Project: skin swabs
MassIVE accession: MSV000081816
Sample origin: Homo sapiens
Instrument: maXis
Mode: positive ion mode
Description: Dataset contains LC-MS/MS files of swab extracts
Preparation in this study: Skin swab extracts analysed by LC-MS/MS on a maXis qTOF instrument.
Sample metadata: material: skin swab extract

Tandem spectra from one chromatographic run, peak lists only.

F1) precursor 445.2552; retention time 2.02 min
106.0494 <14> 142.0091 <8> 166.0718 <7> 204.9176 <15> 209.0919 <11> 210.1130 <10> 214.1093 <7> 221.1368 <15> 228.1224 <100> 229.1249 <17> 229.1479 <9> 231.9542 <5> 240.1272 <38> 241.1152 <12> 242.1344 <10> 261.2279 <3> 266.9939 <10> 273.0605 <10> 363.1969 <5> 398.1458 <7> 430.1443 <9> 445.2570 <9>

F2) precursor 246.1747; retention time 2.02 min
176.0759 <100> 200.1234 <87>

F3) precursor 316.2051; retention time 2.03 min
87.0459 <90> 131.0694 <50> 175.1011 <7> 206.1208 <24> 207.1209 <28> 211.1332 <11> 219.1197 <21> 223.0645 <34> 224.0923 <17> 263.1480 <100> 264.1464 <18> 270.2104 <18> 281.1387 <20> 296.7354 <9> 297.1519 <30> 298.1484 <24> 298.1824 <24> 314.1156 <18> 316.2036 <63>

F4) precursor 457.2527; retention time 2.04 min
101.0594 <6> 114.0875 <6> 181.1181 <4> 194.0726 <8> 198.1150 <3> 240.1180 <100> 240.1671 <3> 241.1155 <20> 242.1255 <9> 242.7895 <5> 264.1734 <3> 279.1135 <6> 321.1672 <5> 409.2130 <4> 419.9886 <5> 421.2291 <5> 437.2404 <9> 457.2548 <4>

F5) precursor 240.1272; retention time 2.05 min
85.0853 <70> 131.9686 <62> 152.0598 <66> 174.0727 <17> 188.1152 <77> 230.0127 <100>

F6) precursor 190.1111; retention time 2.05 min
118.0887 <45> 121.9662 <23> 144.1052 <100> 145.0830 <16> 145.1172 <36> 150.9659 <11> 170.9941 <20> 172.0857 <23> 172.1044 <27> 173.1146 <16> 190.1118 <68>

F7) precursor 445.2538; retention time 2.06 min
143.0402 <8> 228.1225 <100> 229.1237 <16> 233.0840 <7> 240.1192 <50> 241.1270 <11> 254.0989 <7> 256.1136 <15> 261.1121 <6> 280.1459 <12> 428.3847 <7> 443.2272 <2>

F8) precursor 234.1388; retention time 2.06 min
97.0976 <21> 104.0691 <44> 147.0078 <4> 188.1272 <28> 192.9885 <37> 216.1223 <22> 217.0233 <24> 234.1355 <100>

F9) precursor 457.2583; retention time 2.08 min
135.0748 <3> 228.0996 <3> 240.1192 <100> 241.1006 <8> 241.1263 <22> 242.0819 <4> 242.1261 <3> 245.1140 <5> 257.1124 <2> 264.1785 <3> 281.2475 <4> 293.1159 <3> 308.2297 <4> 309.1458 <3> 330.1308 <4> 379.2186 <4> 381.9718 <5> 414.1070 <4> 418.2523 <4> 430.0087 <5>

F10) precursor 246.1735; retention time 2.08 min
94.9017 <7> 136.0431 <24> 137.9791 <13> 187.0966 <23> 213.1049 <6> 246.1721 <100>

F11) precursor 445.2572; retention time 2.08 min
149.0366 <5> 159.1550 <3> 198.0813 <5> 228.0819 <9> 228.1199 <100> 229.0519 <4> 229.1245 <11> 240.1236 <13> 241.1281 <15> 245.0935 <8> 245.1494 <4> 257.0933 <3> 269.1343 <4> 270.1251 <2> 357.2581 <5> 371.1451 <7> 379.1753 <3> 409.3405 <5> 418.9883 <5> 425.1818 <3> 443.1946 <4>

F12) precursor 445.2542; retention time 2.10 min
143.0831 <3> 176.1290 <4> 183.0731 <3> 211.1062 <3> 227.0894 <3> 228.1180 <100> 228.1617 <3> 229.1227 <16> 239.1295 <4> 240.1147 <30> 240.1566 <3> 242.1303 <4> 243.1276 <3> 269.1415 <3> 271.1492 <3> 284.1658 <3> 333.0624 <2> 349.1934 <3> 386.1778 <3>
